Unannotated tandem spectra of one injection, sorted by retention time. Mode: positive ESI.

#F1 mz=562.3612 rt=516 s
mz 137.054 intensity 5
mz 181.082 intensity 3
mz 197.078 intensity 3
mz 209.078 intensity 3
mz 211.088 intensity 3
mz 237.141 intensity 2
mz 277.138 intensity 3
mz 279.148 intensity 2
mz 283.112 intensity 3
mz 559.349 intensity 3
mz 559.411 intensity 6
mz 559.514 intensity 3
mz 560.422 intensity 4
mz 562.361 intensity 100

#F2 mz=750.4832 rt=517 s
mz 123.040 intensity 1
mz 137.056 intensity 1
mz 375.197 intensity 1
mz 433.241 intensity 1
mz 721.487 intensity 1
mz 721.972 intensity 1
mz 747.474 intensity 9
mz 747.807 intensity 10
mz 748.143 intensity 8
mz 748.478 intensity 3
mz 748.805 intensity 1
mz 750.483 intensity 100

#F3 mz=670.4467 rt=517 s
mz 117.089 intensity 1
mz 137.056 intensity 1
mz 193.084 intensity 1
mz 237.106 intensity 1
mz 389.243 intensity 1
mz 610.398 intensity 1
mz 625.393 intensity 1
mz 626.074 intensity 1
mz 667.079 intensity 1
mz 667.419 intensity 1
mz 668.426 intensity 1
mz 668.735 intensity 1
mz 668.914 intensity 1
mz 670.446 intensity 100

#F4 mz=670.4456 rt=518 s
mz 123.041 intensity 1
mz 137.056 intensity 1
mz 175.132 intensity 1
mz 181.084 intensity 1
mz 197.075 intensity 1
mz 237.106 intensity 1
mz 253.140 intensity 1
mz 255.119 intensity 1
mz 329.156 intensity 1
mz 610.058 intensity 1
mz 667.326 intensity 1
mz 668.746 intensity 1
mz 668.909 intensity 1
mz 670.448 intensity 100

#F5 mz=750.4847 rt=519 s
mz 123.039 intensity 2
mz 721.485 intensity 2
mz 721.988 intensity 2
mz 732.807 intensity 2
mz 733.135 intensity 3
mz 733.470 intensity 2
mz 747.473 intensity 27
mz 747.808 intensity 35
mz 748.141 intensity 21
mz 748.477 intensity 10
mz 748.808 intensity 4
mz 750.484 intensity 100

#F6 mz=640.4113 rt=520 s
mz 121.061 intensity 1
mz 123.040 intensity 3
mz 137.055 intensity 1
mz 179.066 intensity 2
mz 179.105 intensity 1
mz 181.080 intensity 1
mz 209.077 intensity 1
mz 237.105 intensity 1
mz 455.268 intensity 1
mz 637.385 intensity 3
mz 637.723 intensity 2
mz 638.052 intensity 1
mz 638.380 intensity 2
mz 640.409 intensity 100

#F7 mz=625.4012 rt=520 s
mz 477.983 intensity 5
mz 540.000 intensity 12
mz 622.023 intensity 100
mz 623.027 intensity 25
mz 625.400 intensity 23

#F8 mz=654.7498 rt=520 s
mz 123.042 intensity 6
mz 137.057 intensity 5
mz 197.075 intensity 6
mz 221.111 intensity 4
mz 237.107 intensity 4
mz 282.277 intensity 11
mz 300.284 intensity 5
mz 337.160 intensity 3
mz 389.248 intensity 3
mz 505.332 intensity 4
mz 611.394 intensity 3
mz 635.898 intensity 4
mz 638.607 intensity 8
mz 654.751 intensity 100

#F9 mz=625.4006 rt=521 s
mz 477.984 intensity 5
mz 540.000 intensity 13
mz 622.022 intensity 100
mz 623.026 intensity 28
mz 625.399 intensity 29

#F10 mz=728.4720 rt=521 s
mz 117.089 intensity 1
mz 123.040 intensity 1
mz 331.170 intensity 1
mz 369.188 intensity 1
mz 389.207 intensity 1
mz 699.468 intensity 3
mz 699.971 intensity 3
mz 700.477 intensity 1
mz 703.447 intensity 6
mz 703.781 intensity 6
mz 704.118 intensity 3
mz 704.453 intensity 2
mz 704.791 intensity 1
mz 728.471 intensity 100

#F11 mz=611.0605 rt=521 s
mz 123.040 intensity 5
mz 137.054 intensity 2
mz 179.066 intensity 2
mz 181.080 intensity 2
mz 184.070 intensity 3
mz 193.081 intensity 1
mz 200.950 intensity 5
mz 295.149 intensity 2
mz 437.230 intensity 1
mz 608.037 intensity 5
mz 608.369 intensity 6
mz 608.706 intensity 3
mz 609.040 intensity 2
mz 611.059 intensity 100

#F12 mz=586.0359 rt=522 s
mz 123.041 intensity 6
mz 137.056 intensity 7
mz 181.083 intensity 6
mz 193.081 intensity 7
mz 209.078 intensity 4
mz 251.125 intensity 3
mz 295.154 intensity 4
mz 299.135 intensity 13
mz 300.142 intensity 3
mz 558.013 intensity 3
mz 567.032 intensity 4
mz 583.334 intensity 5
mz 583.380 intensity 4
mz 586.035 intensity 100

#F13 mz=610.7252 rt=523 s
mz 117.088 intensity 1
mz 123.041 intensity 3
mz 137.056 intensity 1
mz 181.080 intensity 3
mz 193.080 intensity 1
mz 200.950 intensity 5
mz 209.076 intensity 1
mz 237.109 intensity 2
mz 251.120 intensity 1
mz 563.368 intensity 1
mz 608.034 intensity 2
mz 608.376 intensity 2
mz 608.699 intensity 1
mz 610.725 intensity 100

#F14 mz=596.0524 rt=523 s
mz 123.040 intensity 2
mz 181.082 intensity 2
mz 184.887 intensity 2
mz 195.097 intensity 2
mz 197.077 intensity 1
mz 239.123 intensity 1
mz 252.872 intensity 1
mz 255.118 intensity 1
mz 264.268 intensity 2
mz 447.285 intensity 2
mz 593.362 intensity 5
mz 593.696 intensity 3
mz 594.026 intensity 3
mz 596.049 intensity 100

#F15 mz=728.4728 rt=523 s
mz 123.040 intensity 4
mz 137.055 intensity 1
mz 179.067 intensity 1
mz 181.079 intensity 2
mz 688.774 intensity 1
mz 689.105 intensity 1
mz 699.469 intensity 4
mz 699.972 intensity 1
mz 703.448 intensity 13
mz 703.781 intensity 15
mz 704.120 intensity 9
mz 704.454 intensity 6
mz 704.785 intensity 1
mz 728.471 intensity 100

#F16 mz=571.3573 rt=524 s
mz 117.089 intensity 5
mz 123.040 intensity 11
mz 137.056 intensity 5
mz 181.084 intensity 9
mz 184.884 intensity 5
mz 209.077 intensity 6
mz 221.112 intensity 5
mz 237.106 intensity 8
mz 239.124 intensity 5
mz 282.274 intensity 10
mz 300.288 intensity 10
mz 301.294 intensity 6
mz 569.286 intensity 6
mz 571.359 intensity 100

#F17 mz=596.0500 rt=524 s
mz 121.061 intensity 1
mz 123.040 intensity 2
mz 181.080 intensity 1
mz 184.883 intensity 1
mz 195.094 intensity 1
mz 237.106 intensity 3
mz 295.151 intensity 1
mz 389.243 intensity 1
mz 505.321 intensity 1
mz 593.298 intensity 1
mz 593.368 intensity 2
mz 593.700 intensity 1
mz 594.029 intensity 1
mz 596.049 intensity 100

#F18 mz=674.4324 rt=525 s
mz 123.040 intensity 3
mz 197.077 intensity 2
mz 200.950 intensity 3
mz 379.208 intensity 1
mz 614.734 intensity 1
mz 615.393 intensity 1
mz 619.750 intensity 2
mz 627.377 intensity 1
mz 670.946 intensity 8
mz 671.439 intensity 7
mz 671.743 intensity 5
mz 672.078 intensity 3
mz 672.412 intensity 3
mz 674.431 intensity 100

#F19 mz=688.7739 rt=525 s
mz 123.040 intensity 5
mz 133.086 intensity 2
mz 137.056 intensity 2
mz 184.069 intensity 7
mz 197.075 intensity 3
mz 237.105 intensity 2
mz 253.105 intensity 2
mz 385.177 intensity 2
mz 389.247 intensity 3
mz 629.405 intensity 3
mz 686.083 intensity 3
mz 686.418 intensity 6
mz 686.754 intensity 2
mz 688.772 intensity 100

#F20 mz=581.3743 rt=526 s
mz 123.040 intensity 3
mz 137.056 intensity 2
mz 209.074 intensity 2
mz 211.092 intensity 2
mz 223.092 intensity 2
mz 237.104 intensity 2
mz 251.125 intensity 2
mz 279.117 intensity 2
mz 299.137 intensity 21
mz 300.141 intensity 2
mz 331.214 intensity 2
mz 579.024 intensity 2
mz 579.364 intensity 2
mz 581.373 intensity 100

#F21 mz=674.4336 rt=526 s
mz 123.040 intensity 1
mz 200.950 intensity 3
mz 209.078 intensity 2
mz 237.109 intensity 1
mz 615.408 intensity 2
mz 670.955 intensity 5
mz 671.405 intensity 4
mz 671.453 intensity 3
mz 671.740 intensity 3
mz 672.082 intensity 3
mz 672.409 intensity 2
mz 672.677 intensity 1
mz 672.749 intensity 1
mz 674.432 intensity 100

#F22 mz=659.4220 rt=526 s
mz 123.040 intensity 2
mz 195.098 intensity 2
mz 223.089 intensity 2
mz 264.264 intensity 2
mz 282.277 intensity 6
mz 300.287 intensity 2
mz 329.153 intensity 2
mz 638.602 intensity 4
mz 639.602 intensity 2
mz 656.727 intensity 6
mz 657.071 intensity 6
mz 657.403 intensity 7
mz 657.460 intensity 2
mz 659.422 intensity 100

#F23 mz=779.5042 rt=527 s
mz 750.505 intensity 1
mz 751.004 intensity 1
mz 779.505 intensity 100

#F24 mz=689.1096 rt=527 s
mz 117.090 intensity 5
mz 123.041 intensity 3
mz 175.132 intensity 2
mz 184.071 intensity 6
mz 389.251 intensity 3
mz 447.293 intensity 2
mz 505.330 intensity 4
mz 563.375 intensity 4
mz 621.410 intensity 4
mz 629.748 intensity 3
mz 645.072 intensity 2
mz 672.417 intensity 2
mz 679.455 intensity 2
mz 689.107 intensity 100

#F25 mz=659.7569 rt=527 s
mz 123.041 intensity 2
mz 137.056 intensity 1
mz 181.082 intensity 2
mz 197.075 intensity 2
mz 264.263 intensity 2
mz 282.276 intensity 3
mz 320.861 intensity 2
mz 638.602 intensity 2
mz 639.608 intensity 1
mz 656.733 intensity 5
mz 657.067 intensity 7
mz 657.405 intensity 4
mz 657.735 intensity 1
mz 659.757 intensity 100

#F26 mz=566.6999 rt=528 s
mz 123.040 intensity 8
mz 158.964 intensity 3
mz 181.081 intensity 4
mz 195.092 intensity 2
mz 197.076 intensity 3
mz 209.078 intensity 2
mz 223.093 intensity 2
mz 226.949 intensity 4
mz 237.108 intensity 4
mz 251.126 intensity 3
mz 282.276 intensity 4
mz 300.285 intensity 6
mz 564.365 intensity 2
mz 566.699 intensity 100

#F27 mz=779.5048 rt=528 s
mz 137.055 intensity 1
mz 193.079 intensity 1
mz 267.116 intensity 1
mz 447.281 intensity 1
mz 722.803 intensity 1
mz 737.798 intensity 1
mz 738.134 intensity 1
mz 750.504 intensity 1
mz 751.014 intensity 1
mz 753.158 intensity 1
mz 753.488 intensity 1
mz 776.491 intensity 1
mz 777.520 intensity 1
mz 779.506 intensity 100

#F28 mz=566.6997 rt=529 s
mz 123.040 intensity 7
mz 137.055 intensity 4
mz 158.965 intensity 5
mz 163.072 intensity 3
mz 181.081 intensity 3
mz 195.096 intensity 3
mz 207.098 intensity 4
mz 226.948 intensity 4
mz 267.118 intensity 4
mz 279.152 intensity 3
mz 282.281 intensity 4
mz 300.285 intensity 3
mz 312.319 intensity 3
mz 566.699 intensity 100

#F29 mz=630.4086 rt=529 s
mz 123.040 intensity 5
mz 195.097 intensity 3
mz 209.077 intensity 2
mz 255.119 intensity 2
mz 329.151 intensity 2
mz 331.099 intensity 8
mz 627.385 intensity 12
mz 627.446 intensity 2
mz 627.718 intensity 13
mz 628.056 intensity 9
mz 628.385 intensity 5
mz 628.473 intensity 2
mz 628.720 intensity 2
mz 630.406 intensity 100

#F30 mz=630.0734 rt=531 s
mz 123.040 intensity 2
mz 137.056 intensity 2
mz 181.082 intensity 2
mz 193.080 intensity 2
mz 195.099 intensity 3
mz 197.079 intensity 2
mz 313.158 intensity 2
mz 331.098 intensity 4
mz 627.385 intensity 6
mz 627.718 intensity 6
mz 628.050 intensity 4
mz 628.385 intensity 4
mz 628.470 intensity 2
mz 630.071 intensity 100

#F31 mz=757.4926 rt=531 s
mz 123.038 intensity 1
mz 137.058 intensity 1
mz 181.083 intensity 1
mz 197.077 intensity 1
mz 447.291 intensity 1
mz 708.452 intensity 1
mz 728.489 intensity 3
mz 728.989 intensity 2
mz 729.492 intensity 1
mz 737.471 intensity 8
mz 737.806 intensity 8
mz 738.142 intensity 5
mz 738.473 intensity 2
mz 757.493 intensity 100

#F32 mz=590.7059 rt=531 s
mz 123.040 intensity 8
mz 184.887 intensity 4
mz 193.085 intensity 3
mz 195.095 intensity 3
mz 197.075 intensity 4
mz 209.077 intensity 2
mz 237.106 intensity 2
mz 264.265 intensity 4
mz 295.150 intensity 2
mz 299.137 intensity 3
mz 300.141 intensity 3
mz 301.141 intensity 2
mz 571.716 intensity 2
mz 590.705 intensity 100

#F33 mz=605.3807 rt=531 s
mz 123.041 intensity 3
mz 181.081 intensity 2
mz 184.065 intensity 2
mz 197.077 intensity 4
mz 200.948 intensity 6
mz 235.092 intensity 2
mz 237.109 intensity 3
mz 331.191 intensity 2
mz 366.265 intensity 4
mz 586.049 intensity 5
mz 602.050 intensity 2
mz 603.412 intensity 2
mz 603.490 intensity 3
mz 605.381 intensity 100

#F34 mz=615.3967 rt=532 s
mz 137.056 intensity 2
mz 165.053 intensity 1
mz 175.131 intensity 1
mz 181.083 intensity 1
mz 237.107 intensity 1
mz 295.147 intensity 2
mz 313.157 intensity 1
mz 329.152 intensity 1
mz 567.330 intensity 1
mz 612.702 intensity 4
mz 613.046 intensity 4
mz 613.374 intensity 4
mz 613.709 intensity 1
mz 615.397 intensity 100

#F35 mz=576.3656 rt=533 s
mz 103.036 intensity 3
mz 123.039 intensity 7
mz 137.054 intensity 4
mz 181.083 intensity 6
mz 195.093 intensity 4
mz 209.074 intensity 3
mz 221.111 intensity 3
mz 329.150 intensity 4
mz 346.783 intensity 3
mz 556.694 intensity 5
mz 557.033 intensity 3
mz 573.388 intensity 4
mz 573.437 intensity 5
mz 576.365 intensity 100

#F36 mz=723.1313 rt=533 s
mz 123.040 intensity 2
mz 181.082 intensity 1
mz 184.071 intensity 11
mz 211.095 intensity 1
mz 255.111 intensity 1
mz 663.438 intensity 1
mz 709.445 intensity 1
mz 720.109 intensity 2
mz 720.441 intensity 3
mz 720.773 intensity 1
mz 720.975 intensity 1
mz 721.108 intensity 1
mz 721.479 intensity 5
mz 723.130 intensity 100

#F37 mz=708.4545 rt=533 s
mz 123.042 intensity 2
mz 123.078 intensity 1
mz 137.057 intensity 1
mz 197.079 intensity 1
mz 649.100 intensity 1
mz 659.420 intensity 1
mz 670.949 intensity 1
mz 705.436 intensity 3
mz 705.522 intensity 1
mz 705.766 intensity 4
mz 706.102 intensity 2
mz 706.459 intensity 5
mz 706.773 intensity 1
mz 708.454 intensity 100

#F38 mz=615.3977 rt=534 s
mz 123.041 intensity 2
mz 181.080 intensity 1
mz 195.095 intensity 1
mz 197.076 intensity 1
mz 209.078 intensity 1
mz 237.109 intensity 1
mz 311.150 intensity 1
mz 329.157 intensity 1
mz 331.208 intensity 1
mz 613.041 intensity 2
mz 613.326 intensity 1
mz 613.374 intensity 1
mz 613.430 intensity 1
mz 615.398 intensity 100

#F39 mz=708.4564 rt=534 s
mz 123.040 intensity 1
mz 133.084 intensity 1
mz 137.055 intensity 1
mz 193.084 intensity 1
mz 269.129 intensity 1
mz 648.759 intensity 1
mz 649.095 intensity 1
mz 653.767 intensity 1
mz 705.434 intensity 2
mz 705.769 intensity 2
mz 706.105 intensity 1
mz 706.455 intensity 2
mz 706.762 intensity 1
mz 708.455 intensity 100

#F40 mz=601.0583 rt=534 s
mz 123.041 intensity 2
mz 137.057 intensity 2
mz 181.080 intensity 2
mz 197.077 intensity 2
mz 209.078 intensity 2
mz 251.127 intensity 2
mz 311.145 intensity 2
mz 447.289 intensity 2
mz 598.041 intensity 2
mz 598.378 intensity 2
mz 598.709 intensity 2
mz 599.324 intensity 2
mz 599.459 intensity 4
mz 601.056 intensity 100

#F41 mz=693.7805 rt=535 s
mz 123.040 intensity 1
mz 137.056 intensity 1
mz 184.070 intensity 1
mz 193.084 intensity 1
mz 197.076 intensity 1
mz 211.094 intensity 1
mz 634.083 intensity 1
mz 638.762 intensity 1
mz 645.084 intensity 1
mz 690.761 intensity 4
mz 691.090 intensity 2
mz 691.434 intensity 2
mz 691.758 intensity 1
mz 693.780 intensity 100

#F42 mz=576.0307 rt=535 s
mz 123.040 intensity 11
mz 181.080 intensity 12
mz 197.075 intensity 12
mz 209.079 intensity 7
mz 237.107 intensity 8
mz 249.144 intensity 7
mz 255.117 intensity 9
mz 295.151 intensity 6
mz 313.155 intensity 7
mz 389.247 intensity 9
mz 573.405 intensity 12
mz 573.437 intensity 12
mz 574.446 intensity 8
mz 576.032 intensity 100

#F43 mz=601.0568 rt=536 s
mz 123.041 intensity 2
mz 137.055 intensity 2
mz 163.111 intensity 1
mz 197.075 intensity 2
mz 200.949 intensity 2
mz 235.127 intensity 2
mz 237.108 intensity 2
mz 293.130 intensity 1
mz 295.146 intensity 1
mz 523.296 intensity 1
mz 598.399 intensity 2
mz 599.345 intensity 2
mz 599.453 intensity 3
mz 601.056 intensity 100

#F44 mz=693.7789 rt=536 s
mz 123.041 intensity 1
mz 137.056 intensity 1
mz 158.964 intensity 1
mz 181.082 intensity 1
mz 197.073 intensity 1
mz 226.946 intensity 2
mz 237.110 intensity 1
mz 634.091 intensity 1
mz 690.755 intensity 2
mz 691.095 intensity 3
mz 691.426 intensity 3
mz 691.508 intensity 1
mz 692.080 intensity 1
mz 693.780 intensity 100

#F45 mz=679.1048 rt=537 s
mz 123.042 intensity 2
mz 200.948 intensity 3
mz 237.107 intensity 1
mz 267.116 intensity 1
mz 336.923 intensity 1
mz 447.285 intensity 1
mz 676.081 intensity 3
mz 676.180 intensity 1
mz 676.417 intensity 5
mz 676.481 intensity 1
mz 676.753 intensity 2
mz 677.084 intensity 1
mz 677.420 intensity 2
mz 679.104 intensity 100

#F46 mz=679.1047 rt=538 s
mz 123.040 intensity 2
mz 197.075 intensity 1
mz 200.950 intensity 3
mz 336.924 intensity 1
mz 665.412 intensity 1
mz 675.922 intensity 2
mz 676.082 intensity 3
mz 676.170 intensity 3
mz 676.421 intensity 7
mz 676.677 intensity 2
mz 676.753 intensity 2
mz 676.930 intensity 1
mz 677.436 intensity 1
mz 679.103 intensity 100

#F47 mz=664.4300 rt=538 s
mz 123.041 intensity 2
mz 209.077 intensity 1
mz 251.125 intensity 1
mz 255.116 intensity 1
mz 267.116 intensity 1
mz 329.152 intensity 1
mz 609.396 intensity 1
mz 609.735 intensity 1
mz 661.405 intensity 6
mz 661.487 intensity 1
mz 661.740 intensity 5
mz 662.073 intensity 3
mz 662.407 intensity 2
mz 664.429 intensity 100

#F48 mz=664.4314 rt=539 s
mz 123.041 intensity 1
mz 137.057 intensity 1
mz 181.081 intensity 1
mz 195.098 intensity 1
mz 237.107 intensity 1
mz 609.409 intensity 2
mz 609.741 intensity 1
mz 610.073 intensity 1
mz 661.407 intensity 5
mz 661.469 intensity 2
mz 661.740 intensity 5
mz 662.078 intensity 3
mz 662.406 intensity 2
mz 664.430 intensity 100

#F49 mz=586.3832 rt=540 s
mz 123.039 intensity 8
mz 179.067 intensity 5
mz 181.080 intensity 4
mz 197.074 intensity 5
mz 211.092 intensity 3
mz 223.089 intensity 3
mz 253.103 intensity 3
mz 267.116 intensity 3
mz 299.138 intensity 7
mz 301.150 intensity 7
mz 584.365 intensity 22
mz 584.615 intensity 22
mz 584.870 intensity 23
mz 586.382 intensity 100

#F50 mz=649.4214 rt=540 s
mz 123.039 intensity 2
mz 193.082 intensity 1
mz 197.074 intensity 1
mz 255.118 intensity 1
mz 264.266 intensity 2
mz 329.157 intensity 1
mz 630.081 intensity 1
mz 646.406 intensity 1
mz 646.732 intensity 5
mz 647.063 intensity 7
mz 647.403 intensity 4
mz 647.468 intensity 2
mz 647.729 intensity 2
mz 649.420 intensity 100

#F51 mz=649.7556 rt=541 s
mz 123.042 intensity 2
mz 133.084 intensity 1
mz 179.067 intensity 1
mz 181.082 intensity 1
mz 197.076 intensity 1
mz 255.119 intensity 1
mz 264.264 intensity 1
mz 646.728 intensity 4
mz 647.066 intensity 3
mz 647.399 intensity 3
mz 647.492 intensity 1
mz 647.726 intensity 1
mz 648.059 intensity 1
mz 649.754 intensity 100

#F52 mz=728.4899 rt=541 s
mz 123.041 intensity 1
mz 186.121 intensity 1
mz 197.077 intensity 1
mz 679.108 intensity 1
mz 710.104 intensity 1
mz 710.432 intensity 1
mz 725.113 intensity 1
mz 725.452 intensity 1
mz 725.780 intensity 1
mz 726.780 intensity 1
mz 728.491 intensity 100

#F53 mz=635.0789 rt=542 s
mz 123.041 intensity 2
mz 133.084 intensity 1
mz 197.077 intensity 1
mz 226.947 intensity 1
mz 631.894 intensity 5
mz 632.056 intensity 2
mz 632.147 intensity 10
mz 632.399 intensity 12
mz 632.650 intensity 4
mz 632.726 intensity 3
mz 632.898 intensity 2
mz 633.145 intensity 3
mz 633.466 intensity 1
mz 635.078 intensity 100

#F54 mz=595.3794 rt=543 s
mz 123.039 intensity 2
mz 142.938 intensity 5
mz 179.064 intensity 2
mz 184.888 intensity 5
mz 200.951 intensity 2
mz 209.077 intensity 2
mz 237.108 intensity 3
mz 252.872 intensity 4
mz 264.266 intensity 3
mz 571.374 intensity 2
mz 576.381 intensity 2
mz 576.713 intensity 3
mz 593.379 intensity 3
mz 595.378 intensity 100

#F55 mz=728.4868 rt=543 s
mz 123.040 intensity 1
mz 181.082 intensity 1
mz 237.107 intensity 2
mz 320.864 intensity 1
mz 668.102 intensity 1
mz 668.444 intensity 1
mz 673.119 intensity 2
mz 708.451 intensity 1
mz 724.787 intensity 1
mz 725.119 intensity 2
mz 725.448 intensity 4
mz 726.420 intensity 1
mz 726.789 intensity 4
mz 728.484 intensity 100

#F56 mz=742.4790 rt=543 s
mz 123.041 intensity 2
mz 200.950 intensity 2
mz 255.118 intensity 1
mz 267.115 intensity 1
mz 313.270 intensity 1
mz 599.498 intensity 2
mz 682.778 intensity 1
mz 683.117 intensity 1
mz 698.116 intensity 1
mz 698.788 intensity 1
mz 739.453 intensity 2
mz 739.789 intensity 1
mz 740.453 intensity 1
mz 742.478 intensity 100

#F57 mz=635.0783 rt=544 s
mz 123.040 intensity 1
mz 620.893 intensity 2
mz 621.139 intensity 2
mz 621.396 intensity 1
mz 621.644 intensity 1
mz 631.894 intensity 7
mz 632.051 intensity 1
mz 632.146 intensity 12
mz 632.396 intensity 9
mz 632.648 intensity 5
mz 632.719 intensity 1
mz 632.898 intensity 1
mz 633.143 intensity 2
mz 635.076 intensity 100

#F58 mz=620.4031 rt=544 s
mz 289.943 intensity 3
mz 331.952 intensity 4
mz 351.956 intensity 3
mz 393.965 intensity 8
mz 413.970 intensity 4
mz 415.967 intensity 5
mz 455.983 intensity 7
mz 475.987 intensity 8
mz 477.984 intensity 13
mz 540.000 intensity 32
mz 541.001 intensity 3
mz 558.010 intensity 12
mz 617.381 intensity 2
mz 620.402 intensity 100

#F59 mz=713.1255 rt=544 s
mz 123.040 intensity 1
mz 137.056 intensity 1
mz 181.080 intensity 1
mz 635.079 intensity 1
mz 653.432 intensity 1
mz 653.773 intensity 1
mz 654.101 intensity 1
mz 664.427 intensity 1
mz 693.455 intensity 1
mz 710.100 intensity 3
mz 710.435 intensity 2
mz 710.780 intensity 2
mz 711.381 intensity 1
mz 713.125 intensity 100

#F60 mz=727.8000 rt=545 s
mz 123.039 intensity 1
mz 137.054 intensity 2
mz 181.082 intensity 1
mz 195.096 intensity 1
mz 668.440 intensity 1
mz 683.446 intensity 1
mz 712.690 intensity 1
mz 724.203 intensity 1
mz 724.797 intensity 1
mz 725.110 intensity 2
mz 725.446 intensity 2
mz 725.771 intensity 1
mz 726.102 intensity 1
mz 727.801 intensity 100

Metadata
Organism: Mus musculus
Acquired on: maXis
Preparation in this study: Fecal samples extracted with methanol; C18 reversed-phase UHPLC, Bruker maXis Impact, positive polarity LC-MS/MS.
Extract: methanol
Method: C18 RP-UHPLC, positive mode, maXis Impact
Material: feces
Project: SEED Mouse Fecal
Tags: mouse, fecal, SEED
